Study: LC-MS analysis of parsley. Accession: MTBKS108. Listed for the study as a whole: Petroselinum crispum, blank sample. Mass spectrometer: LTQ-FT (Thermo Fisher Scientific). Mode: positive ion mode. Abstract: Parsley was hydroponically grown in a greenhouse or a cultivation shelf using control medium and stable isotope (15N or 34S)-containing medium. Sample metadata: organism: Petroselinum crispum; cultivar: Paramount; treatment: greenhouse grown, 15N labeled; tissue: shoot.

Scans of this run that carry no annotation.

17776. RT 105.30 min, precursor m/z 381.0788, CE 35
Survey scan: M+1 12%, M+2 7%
200.9193[100]
202.0388[87]
219.0622[62]
220.1446[55]
291.9929[34]
335.9619[62]
341.0548[64]
353.0484[38]
360.9740[40]
364.0570[71]

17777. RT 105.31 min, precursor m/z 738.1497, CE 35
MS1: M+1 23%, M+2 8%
270.9679[56]
455.6511[65]
457.0944[54]
537.6194[49]
558.9249[96]
596.1232[57]
630.9793[57]
657.2776[100]
699.5027[68]
724.2233[50]

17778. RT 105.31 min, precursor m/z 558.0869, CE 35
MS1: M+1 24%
276.0266[100]
378.1075[33]
395.4556[69]
396.0934[84]
468.3682[28]
476.2318[27]
499.9971[29]
529.0087[38]
539.4521[98]
540.1634[59]

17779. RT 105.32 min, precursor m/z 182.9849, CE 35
138.9870[3]
141.9109[100]

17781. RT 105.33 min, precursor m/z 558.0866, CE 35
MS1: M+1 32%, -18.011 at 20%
275.9044[28]
378.0681[18]
395.9514[100]
467.3551[18]
468.1501[27]
512.4409[22]
519.8176[17]
527.9476[26]
539.3662[41]
540.0303[36]

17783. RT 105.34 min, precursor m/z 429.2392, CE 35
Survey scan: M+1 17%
340.9075[20]
344.7272[100]
362.6728[17]
385.3045[16]
388.0305[16]
393.3831[28]
399.0577[15]
406.0323[18]
411.1458[69]
420.1752[16]

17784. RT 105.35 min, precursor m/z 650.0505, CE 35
516.5168[55]
517.7811[49]
559.6237[41]
560.2352[41]
596.7809[43]
597.8130[47]
603.1635[68]
608.4854[53]
628.6642[77]
631.7719[100]

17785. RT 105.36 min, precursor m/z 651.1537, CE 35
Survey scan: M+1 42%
271.1276[100]
433.1174[3]
519.1314[54]
565.2390[4]
633.1143[2]

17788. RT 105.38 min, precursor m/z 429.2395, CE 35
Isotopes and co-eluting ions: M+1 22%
341.2122[26]
344.7809[87]
368.7180[27]
383.1747[32]
392.9930[25]
405.1718[45]
408.3732[20]
410.7151[54]
411.4451[100]
420.0022[34]

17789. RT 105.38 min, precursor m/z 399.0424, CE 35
278.9330[100]
308.0695[4]
308.9866[16]
314.0982[4]
338.2221[6]
338.8481[8]
357.9983[4]
374.2171[4]
380.2037[4]
381.1096[14]

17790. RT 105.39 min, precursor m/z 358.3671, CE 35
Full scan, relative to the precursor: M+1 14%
105.9825[3]
312.3213[3]
316.8185[7]
334.7721[2]
340.3991[100]
341.3143[2]
349.2673[2]

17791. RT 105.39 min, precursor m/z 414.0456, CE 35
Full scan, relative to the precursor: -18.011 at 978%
294.0859[65]
323.9568[16]
339.8574[12]
340.8304[11]
354.2723[15]
367.9665[16]
372.8036[15]
385.1158[10]
395.3832[100]
396.3280[31]

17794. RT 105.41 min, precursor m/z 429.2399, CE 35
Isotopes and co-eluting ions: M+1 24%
340.9344[48]
344.8956[76]
368.8324[44]
382.9577[53]
384.7859[41]
393.3951[48]
399.0401[64]
408.2310[61]
410.8582[73]
411.5013[100]

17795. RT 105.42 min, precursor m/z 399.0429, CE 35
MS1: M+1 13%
279.0615[100]
309.0660[28]
338.9595[23]
350.8889[5]
359.9583[6]
367.9853[10]
369.0502[16]
380.8085[9]
381.4280[7]
383.4107[5]

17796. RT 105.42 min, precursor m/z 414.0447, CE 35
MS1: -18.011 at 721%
255.1828[20]
294.1339[97]
320.0594[21]
324.0999[47]
339.7712[37]
355.7332[24]
368.1805[27]
372.9001[37]
395.3405[100]
396.3038[69]

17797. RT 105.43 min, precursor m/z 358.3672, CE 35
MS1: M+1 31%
105.9572[3]
296.3520[3]
312.3079[3]
314.2514[7]
316.7365[7]
327.9381[3]
328.9247[2]
330.8061[4]
340.4004[100]

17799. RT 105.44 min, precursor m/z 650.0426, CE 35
509.4003[51]
560.8734[77]
568.4803[55]
586.6094[50]
588.1232[46]
593.4656[73]
594.5662[62]
622.7531[100]
629.7615[65]
640.6132[67]

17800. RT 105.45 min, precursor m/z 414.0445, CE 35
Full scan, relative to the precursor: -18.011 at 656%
233.9875[13]
294.0022[61]
323.8122[21]
339.7345[15]
372.6679[32]
384.0279[24]
385.6958[10]
395.2893[100]
396.1732[36]
404.8044[28]

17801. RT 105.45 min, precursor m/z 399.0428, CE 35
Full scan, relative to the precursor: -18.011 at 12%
279.0182[100]
290.8329[8]
308.9375[31]
338.9348[30]
341.0104[11]
357.9418[9]
369.0752[19]
378.2263[10]
380.9615[27]
390.4250[8]

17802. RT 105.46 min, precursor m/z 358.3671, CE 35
105.9912[3]
298.2713[3]
316.8248[4]
330.8914[3]
340.3789[100]

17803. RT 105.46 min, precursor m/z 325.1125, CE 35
212.1090[3]
268.1497[100]
269.2408[20]

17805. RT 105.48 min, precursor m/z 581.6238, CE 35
460.4027[43]
490.7982[100]
491.5005[55]
513.3174[44]
534.9555[50]
550.9604[31]
558.2427[82]
562.9747[73]
564.0776[42]
571.9493[41]

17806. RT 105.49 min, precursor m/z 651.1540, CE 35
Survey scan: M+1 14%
271.1235[100]
403.1430[3]
433.1810[4]
519.1438[61]
564.1359[3]
564.9813[5]
603.4339[3]
621.5468[4]
633.7256[2]
638.9839[3]

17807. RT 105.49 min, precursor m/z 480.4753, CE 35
385.9044[24]
389.7955[100]
390.7591[28]
434.0371[39]
434.8619[44]
435.8073[86]
437.0246[15]
441.8502[28]
450.0999[28]
461.8491[22]

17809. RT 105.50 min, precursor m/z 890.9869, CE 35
649.9922[30]
712.5024[25]
759.4549[35]
761.6191[26]
776.0037[100]
800.9905[46]
839.6179[35]
846.3239[42]
872.6885[26]
875.6666[51]

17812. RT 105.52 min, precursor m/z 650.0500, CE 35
515.6803[46]
523.8718[44]
537.3737[46]
544.0967[100]
547.6179[45]
561.6391[46]
601.6876[46]
604.1012[60]
621.3698[59]
631.5906[48]

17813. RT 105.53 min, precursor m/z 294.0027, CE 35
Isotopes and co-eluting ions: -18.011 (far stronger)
173.9444[8]
182.0411[4]
198.0283[4]
199.8727[7]
204.0113[4]
233.9944[34]
239.9484[8]
258.0377[7]
264.3132[5]
275.9648[100]

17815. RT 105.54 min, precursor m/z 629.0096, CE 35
280.7142[41]
391.1530[64]
492.5773[29]
530.7239[72]
570.3628[41]
579.6558[38]
580.9965[46]
590.6794[100]
599.5175[74]
610.9602[53]
